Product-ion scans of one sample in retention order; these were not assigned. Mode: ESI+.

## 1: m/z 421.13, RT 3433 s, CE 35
168.8282 12
174.8258 4
187.1117 4
202.9943 3
215.2032 3
228.9417 5
241.1689 4
246.9413 9
282.8332 6
289.0079 18
330.8952 11
342.1689 2
343.1139 3
360.4356 3
361.3739 7
363.2914 2
386.1893 3
403.2279 100

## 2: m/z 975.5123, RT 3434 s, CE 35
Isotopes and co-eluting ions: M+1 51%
421.4564 7
440.3745 11
459.1039 14
475.5387 13
476.4164 6
503.4216 10
527.5612 12
580.7072 33
597.1732 8
598.4597 31
599.4597 38
607.4344 27
615.3842 7
617.1921 8
632.6308 31
633.2404 7
634.1528 22
635.1326 7
659.3572 22
768.7021 64
815.0143 20
857.0232 10
879.9134 10
881.9058 8
912.0541 18
915.0963 84
933.8452 100
941.4748 10
960.6340 39
962.3939 18

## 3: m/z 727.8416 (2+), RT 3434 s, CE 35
267.1702 30
289.0887 31
350.0361 55
384.4509 20
445.2096 31
457.2450 18
459.1027 49
468.7513 90
518.9624 30
596.1578 17
685.8016 94
699.5217 32
708.3043 21
709.5172 53
714.4859 66
742.6549 79
762.1801 96
915.5464 45
936.1854 27
975.3079 100
1149.4062 43

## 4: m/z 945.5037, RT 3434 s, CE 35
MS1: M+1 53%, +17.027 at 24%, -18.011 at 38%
453.2994 34
457.4533 35
643.8678 26
645.6415 31
722.9772 47
851.6408 68
879.4839 100
921.5017 22
927.5706 93

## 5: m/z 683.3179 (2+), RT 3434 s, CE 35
540.4645 64
646.7287 8
661.9258 30
665.3609 100
667.8215 6
729.5770 6
752.0547 30
886.7104 10
1068.5297 21

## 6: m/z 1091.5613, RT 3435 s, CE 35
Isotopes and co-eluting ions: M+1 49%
434.0248 9
473.3995 21
735.4406 54
891.7583 10
892.4193 42
918.5621 20
937.8164 27
979.9768 37
993.5939 41
1031.5139 6
1033.4233 56
1061.0620 100

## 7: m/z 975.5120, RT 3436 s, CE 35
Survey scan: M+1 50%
338.6783 16
379.2966 6
481.2887 14
612.6039 38
615.9904 46
616.6516 5
634.0644 31
762.8097 50
844.6469 11
892.4254 36
897.6766 44
904.0007 16
932.8269 11
949.5121 53
959.4461 100

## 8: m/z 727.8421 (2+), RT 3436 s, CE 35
255.2395 18
267.0576 9
286.2227 12
288.8942 38
366.1469 5
462.9149 4
468.6962 52
474.4766 29
494.4285 31
529.4955 18
606.1943 31
637.2784 30
656.2563 6
688.8901 18
691.6639 12
693.4261 8
697.9979 33
708.9828 15
710.4942 15
717.9056 7
719.5860 48
750.5029 36
808.2324 100
975.1793 52
991.9224 42
1168.4469 23
1320.6049 23

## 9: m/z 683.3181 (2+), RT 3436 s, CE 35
217.0643 76
350.3388 75
444.5879 21
503.3267 98
627.6793 67
654.8339 100
664.4769 48
665.6968 91
955.2371 48
1209.3755 21

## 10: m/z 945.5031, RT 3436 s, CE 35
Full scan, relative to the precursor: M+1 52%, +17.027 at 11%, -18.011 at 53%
376.2521 26
380.7112 15
664.1242 37
749.7776 7
784.2828 100
802.9293 33
809.0947 42
828.6982 33
841.5460 19
894.3881 11
914.8757 21
927.6228 14

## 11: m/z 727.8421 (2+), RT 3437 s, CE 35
227.2292 6
251.4448 3
258.0271 8
289.0253 18
290.2341 14
314.7155 4
354.9548 3
427.3782 7
439.6695 4
446.4120 3
461.3663 5
468.7150 47
556.3517 32
565.3384 12
567.4903 3
611.2996 5
614.4723 4
646.6844 47
688.2208 7
695.6158 29
709.6442 19
714.0134 28
798.2209 4
813.2047 10
859.1797 5
864.4882 9
891.3231 26
915.7452 14
935.7998 5
954.1027 20
975.0971 100
976.3824 12
990.0034 3
1112.2338 3
1129.9963 14
1244.8501 7

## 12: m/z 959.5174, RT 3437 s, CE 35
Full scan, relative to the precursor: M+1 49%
321.9130 8
434.1439 24
439.3057 6
456.7726 24
494.5241 37
503.4005 5
616.3409 27
617.1957 37
621.0302 56
706.0065 21
738.2463 12
767.4377 16
799.4999 31
806.5221 31
818.5114 6
828.5419 22
840.7299 71
899.6915 62
900.5878 13
939.4436 100
942.6817 29

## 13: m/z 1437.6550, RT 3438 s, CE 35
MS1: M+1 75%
979.5416 88
1361.5742 100

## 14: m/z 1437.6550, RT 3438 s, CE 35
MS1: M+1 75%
607.3619 24
713.5956 23
1130.7653 13
1163.5989 56
1200.0925 65
1226.0834 48
1304.0093 34
1368.8745 35
1410.8904 100

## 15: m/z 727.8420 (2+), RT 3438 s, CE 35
209.1278 9
375.0273 13
468.5411 61
529.7349 18
547.9323 17
566.3140 13
581.4205 16
597.8014 20
654.1779 26
660.4606 40
663.1871 100
664.0588 28
668.5988 7
671.8342 71
672.9542 11
679.3602 11
685.0565 8
688.7814 42
703.8609 27
709.2347 38
714.6224 9
811.0042 26
813.2632 28
824.1462 16
893.6533 13
905.2580 14
918.7906 9
924.6187 86
933.7042 12
953.9897 16
972.5284 23
974.7747 32
975.3992 17
982.1387 16
1157.4780 48
1322.5355 19

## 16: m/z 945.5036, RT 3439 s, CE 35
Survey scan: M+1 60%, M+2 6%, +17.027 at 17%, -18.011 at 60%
472.0392 20
597.4922 20
832.3751 32
879.5906 99
922.4813 79
927.5516 100

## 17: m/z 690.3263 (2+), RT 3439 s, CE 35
337.1439 38
458.3518 65
558.6159 24
569.3293 45
669.2028 86
672.0242 89
673.2825 59
673.9291 37
693.4249 66
774.6349 14
775.6533 100
788.4166 25
792.4932 61
859.0148 11
959.4152 89

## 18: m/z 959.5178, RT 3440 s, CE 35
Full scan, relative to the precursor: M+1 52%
324.2581 8
434.4136 10
478.9267 32
487.1639 67
493.9211 33
503.3205 48
587.3370 33
622.4857 10
634.3448 40
669.8671 11
723.8425 24
724.5049 34
798.3600 21
852.6099 69
900.6877 24
902.7973 12
905.8272 32
915.1116 62
915.9336 100
924.6338 7
940.5478 39

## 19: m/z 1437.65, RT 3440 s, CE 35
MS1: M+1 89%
398.4968 100
1263.7738 5

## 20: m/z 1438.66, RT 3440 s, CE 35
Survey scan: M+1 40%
1035.4274 36
1339.8044 100
1367.7140 31

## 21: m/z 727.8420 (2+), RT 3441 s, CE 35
289.0854 17
429.1202 4
453.3597 4
459.7711 7
462.2916 4
468.7157 29
550.6141 4
556.6503 14
565.6906 14
566.3591 4
623.0519 12
623.7630 4
646.5810 25
651.0083 4
651.9756 6
657.2245 6
666.3712 4
692.4468 6
710.4959 18
711.6170 6
713.9781 9
751.0136 18
766.4258 5
789.4848 7
813.2144 8
877.5394 7
879.6776 6
900.8752 8
926.1201 5
936.0510 12
953.8810 10
975.1548 100
1112.4403 4
1130.3811 4
1188.8088 5
1245.7184 8

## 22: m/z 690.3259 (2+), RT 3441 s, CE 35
309.2043 16
312.2828 13
378.4032 9
384.5618 8
388.4226 11
421.1949 11
438.1377 10
441.3955 6
463.3456 12
509.4965 11
538.3389 33
609.1436 12
618.5079 10
623.7342 21
642.2166 9
651.1132 24
654.2162 9
656.2227 12
658.3133 12
660.9469 23
668.0918 17
668.9321 36
673.1906 17
678.4092 51
679.2950 25
716.7744 21
767.3687 12
778.8433 61
784.0085 100
786.9591 9
789.8317 59
793.8586 34
841.1559 26
875.5549 22
894.9459 13
1246.9152 7

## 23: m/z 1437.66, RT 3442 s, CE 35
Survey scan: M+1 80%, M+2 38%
565.7213 24
842.0012 100
1008.5018 44
1308.3937 26
1388.8340 88

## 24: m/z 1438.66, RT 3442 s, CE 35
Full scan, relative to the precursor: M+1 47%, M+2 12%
664.9363 6
988.6166 40
1108.5638 47
1219.5569 31
1299.0638 100

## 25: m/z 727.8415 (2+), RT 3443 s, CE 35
288.9561 15
341.4599 8
437.6043 7
459.5819 12
462.3821 13
468.8182 30
514.7579 10
524.9487 9
556.5344 23
565.1807 13
628.8002 9
630.1924 7
631.0286 14
646.5520 43
655.0027 10
662.5234 8
663.2557 10
672.1379 22
695.7413 20
705.3858 28
710.2147 43
714.0693 14
715.3416 10
719.5875 8
778.2968 12
813.2530 13
916.5090 8
936.3416 7
954.1968 27
961.5751 6
966.0063 8
975.2139 100
977.3900 10
1130.4172 22
1149.5503 7
1228.8835 9

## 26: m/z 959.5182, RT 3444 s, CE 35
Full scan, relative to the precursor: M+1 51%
487.5260 4
532.2155 18
617.4763 11
632.9804 8
651.5532 13
787.4355 22
788.4627 35
813.0894 37
839.4883 18
840.5108 15
846.1528 21
878.6485 38
886.8971 3
899.4160 100
923.6728 8
947.4397 14

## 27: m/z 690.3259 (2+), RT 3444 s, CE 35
262.0017 13
300.4182 19
329.5157 16
422.3403 19
447.2143 18
473.5386 12
496.3612 19
572.8228 22
574.5089 25
580.4132 4
600.1214 21
608.1833 42
631.3917 22
633.7204 10
645.0922 8
646.5472 12
655.1826 15
663.3853 13
665.6170 40
671.5502 43
672.5578 22
673.6074 36
761.5699 8
762.3574 24
835.1989 58
858.7681 100
881.7396 15
888.5475 22
895.2082 17
953.8811 47
955.7809 20
977.2578 19
982.6789 56
1065.2151 7
1125.9053 22
1364.5685 9

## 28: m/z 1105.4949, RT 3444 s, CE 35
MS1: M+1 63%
760.5230 4
801.4164 5
819.6039 4
842.4437 2
902.3916 21
911.3087 4
928.5681 6
930.2955 100
930.9459 6
946.6986 18
955.0693 9
956.2494 56
957.7096 6
974.3303 87
1042.5319 6
1055.1938 10
1058.1309 6
1058.8890 3
1060.3549 4
1077.3196 5
1082.7407 13
1087.2141 61
1088.1252 4

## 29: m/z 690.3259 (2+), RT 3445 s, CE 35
259.6841 7
315.6823 19
333.3862 22
354.9264 15
419.9304 21
517.2900 12
568.3654 51
582.6136 75
612.2968 100
616.7137 51
624.1573 31
626.1347 71
629.3527 22
632.9610 43
653.8505 45
672.6281 74
755.4581 46
850.7902 21
938.6289 16
959.1035 11
1005.2622 87
1047.6877 42
1102.6013 15
1232.6656 71

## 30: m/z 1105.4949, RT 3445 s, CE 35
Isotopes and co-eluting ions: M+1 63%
770.4332 5
902.4211 22
903.2477 12
911.4852 5
919.3004 5
928.4214 4
929.6754 6
930.3964 80
931.3849 29
932.6163 3
946.3218 10
947.4067 9
956.3380 32
957.4722 10
974.2374 100
975.2412 17
1004.4019 3
1077.6816 4
1078.4475 3
1087.3967 57
1088.4526 21
1089.5215 3

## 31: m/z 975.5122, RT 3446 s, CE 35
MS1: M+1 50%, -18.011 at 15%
325.0647 11
335.2646 3
349.7809 6
421.3386 25
457.1335 24
501.0599 4
579.7254 13
596.8695 19
597.6077 36
615.3023 85
632.9747 100
651.0298 22
696.3150 6
717.7037 8
764.2066 6
776.1609 20
811.3434 4
812.3041 38
813.4777 27
910.5532 52
914.2621 7
939.6680 14
945.5914 12
956.0032 10
957.3647 8
959.8044 10

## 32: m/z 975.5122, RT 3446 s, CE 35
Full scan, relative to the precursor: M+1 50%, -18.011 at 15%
350.9479 8
399.1815 9
403.2429 7
421.4034 13
422.7450 3
439.3807 29
440.2898 3
455.9749 4
457.2675 37
458.4509 6
476.2618 3
500.9633 5
523.7272 2
579.4908 5
597.3777 36
615.3472 100
616.5134 13
632.7302 24
633.3588 28
634.2476 4
651.0740 10
765.2827 7
798.9091 10
800.4598 5
813.2039 46
814.1249 8
845.5455 4
870.3201 6
873.8470 3
900.2839 5
904.1942 11
919.1636 7
939.5506 5
957.6809 6
959.7917 17
970.9821 5

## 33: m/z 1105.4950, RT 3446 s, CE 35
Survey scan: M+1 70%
460.4105 4
607.9868 2
669.9955 2
761.5419 3
778.4509 6
798.9932 3
819.2626 2
885.1688 9
901.1637 2
902.2832 29
911.3273 2
921.3469 3
928.3973 20
930.2610 91
941.6045 3
946.1381 3
948.4570 2
956.3555 48
957.6731 3
974.3925 100
994.8174 17
1004.4279 4
1023.8604 3
1070.6367 2
1077.5172 4
1083.7820 3
1087.3464 55
1088.1770 7

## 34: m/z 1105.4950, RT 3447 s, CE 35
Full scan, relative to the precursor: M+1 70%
385.3588 2
565.2861 6
642.2976 6
651.0623 5
732.9868 4
747.8982 8
797.5475 3
828.3679 4
845.4037 2
854.6729 5
885.3213 4
902.4600 35
903.4434 10
928.2063 2
930.3789 66
931.3386 41
946.3154 4
947.8591 33
956.4443 18
957.5895 19
958.2921 3
974.1609 100
975.3069 36
1038.9584 3
1087.4236 41
1088.3396 39
1089.3745 2

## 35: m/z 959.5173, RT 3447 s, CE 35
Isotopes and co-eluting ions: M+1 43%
503.3193 41
713.3892 55
827.6063 47
839.4444 66
899.6205 61
923.6778 100

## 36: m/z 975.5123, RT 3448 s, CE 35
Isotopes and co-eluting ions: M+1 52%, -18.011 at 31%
303.2079 17
344.9886 5
379.0807 8
421.4777 10
423.2549 6
438.5166 11
439.5038 100
457.4618 40
474.7776 4
503.1025 4
512.8931 28
531.6534 17
559.0209 37
567.3615 9
579.5388 7
596.5428 3
614.8608 59
615.5502 10
630.1793 7
632.9026 21
647.6845 7
649.9641 22
651.1066 13
664.6883 25
759.3364 8
769.2930 8
795.3593 12
799.4916 4
811.3246 7
813.1859 40
828.0783 3
830.7498 13
883.8091 22
896.8463 3
923.0628 41
924.3027 15

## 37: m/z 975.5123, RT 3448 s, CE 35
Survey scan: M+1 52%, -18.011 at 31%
324.9086 13
421.5023 12
440.3793 5
457.3728 9
464.2921 21
486.3602 24
598.3159 7
616.1091 8
634.1776 40
672.0696 12
695.2875 5
760.5684 16
813.3723 5
924.6480 100
939.2271 18

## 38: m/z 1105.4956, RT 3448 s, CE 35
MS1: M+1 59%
522.4435 2
598.4514 2
649.4077 3
659.3664 3
684.8005 2
780.1897 2
788.5610 2
794.3678 3
818.5074 3
843.9534 6
899.5377 4
902.1665 40
902.7972 6
912.5206 3
915.5094 3
928.4482 20
929.5022 6
930.3976 67
946.3281 10
956.3607 51
974.3101 100
975.2491 2
1030.2283 4
1043.4437 3
1044.4939 4
1046.9509 2
1060.5112 2
1061.5210 3
1069.7551 2
1087.3407 84
1088.1016 25

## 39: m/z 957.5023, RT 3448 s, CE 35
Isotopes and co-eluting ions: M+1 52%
255.1600 4
425.1478 5
455.4576 15
472.1293 17
492.0042 15
797.5582 21
844.6265 100
855.4933 14
873.7662 17
897.3077 21
928.0144 11
934.4285 56

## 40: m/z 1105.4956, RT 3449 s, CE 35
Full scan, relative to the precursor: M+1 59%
553.2847 2
651.3347 2
829.4966 3
886.3383 3
888.7140 3
902.3716 33
903.3379 9
913.5010 3
928.5641 8
930.2489 89
931.3718 32
946.3480 16
947.2626 3
956.3201 38
957.2849 20
957.9611 4
973.5465 4
974.2069 100
975.2335 25
1061.4286 2
1070.5980 2
1075.9907 4
1087.4318 51
1088.3864 19

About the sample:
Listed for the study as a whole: food metagenome, blank sample
Acquired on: LTQ-FT (Thermo Fisher Scientific)
This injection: organism: food metagenome; food: Pork hum
Project: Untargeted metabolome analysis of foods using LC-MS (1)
